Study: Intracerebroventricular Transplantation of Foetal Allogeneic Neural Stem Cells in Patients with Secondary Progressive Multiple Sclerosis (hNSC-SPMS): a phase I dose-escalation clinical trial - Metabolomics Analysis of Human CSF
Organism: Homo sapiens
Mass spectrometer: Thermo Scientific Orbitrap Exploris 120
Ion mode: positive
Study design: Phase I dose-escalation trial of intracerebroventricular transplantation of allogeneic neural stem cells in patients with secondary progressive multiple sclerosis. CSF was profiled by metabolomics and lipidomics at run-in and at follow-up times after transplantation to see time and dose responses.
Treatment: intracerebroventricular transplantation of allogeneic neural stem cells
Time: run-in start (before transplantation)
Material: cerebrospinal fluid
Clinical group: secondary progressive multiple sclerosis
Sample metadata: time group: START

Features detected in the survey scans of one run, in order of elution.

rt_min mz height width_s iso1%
2.56 503.356 6.6e4 2 -
2.56 694.118 6.1e4 1 -
2.56 689.162 5.7e4 2 69
2.56 370.295 4.0e4 1 -
2.56 773.074 3.7e4 1 -
2.56 111.020 2.1e5 2 -
2.56 693.118 8.3e4 2 -
2.56 632.154 7.3e4 1 -
2.56 99.512 4.1e4 3 -
2.57 113.071 4.8e5 1 -
2.57 459.329 9.4e4 1 -
2.57 645.093 1.9e5 1 -
2.57 443.240 1.7e5 1 -
2.57 712.129 1.7e5 2 -
2.58 168.055 5.2e5 2 -
2.58 150.044 3.9e5 2 -
2.58 174.040 2.9e5 2 -
2.58 415.303 2.9e5 1 -
2.58 264.090 2.8e5 2 -
2.58 207.033 2.6e5 2 -
2.58 73.047 2.4e5 1 -
2.58 147.064 1.9e5 2 -
2.58 517.050 1.7e5 2 -
2.58 359.028 1.6e5 2 -
2.58 711.058 1.6e5 1 -
2.58 242.074 1.1e5 2 -
2.58 225.043 1.0e5 2 -
2.58 322.078 6.2e5 2 -
2.58 241.074 6.1e5 2 -
2.58 543.072 3.8e5 1 -
2.58 301.059 2.0e5 2 -
2.58 621.089 1.3e5 2 -
2.58 323.077 1.2e5 1 -
2.58 121.403 1.2e5 1 -
2.58 249.058 1.2e5 2 -
2.58 207.087 9.1e4 2 -
2.58 284.331 6.9e4 6 -
2.59 508.189 4.7e5 2 37
2.59 713.107 3.6e5 2 -
2.59 300.061 3.1e5 2 -
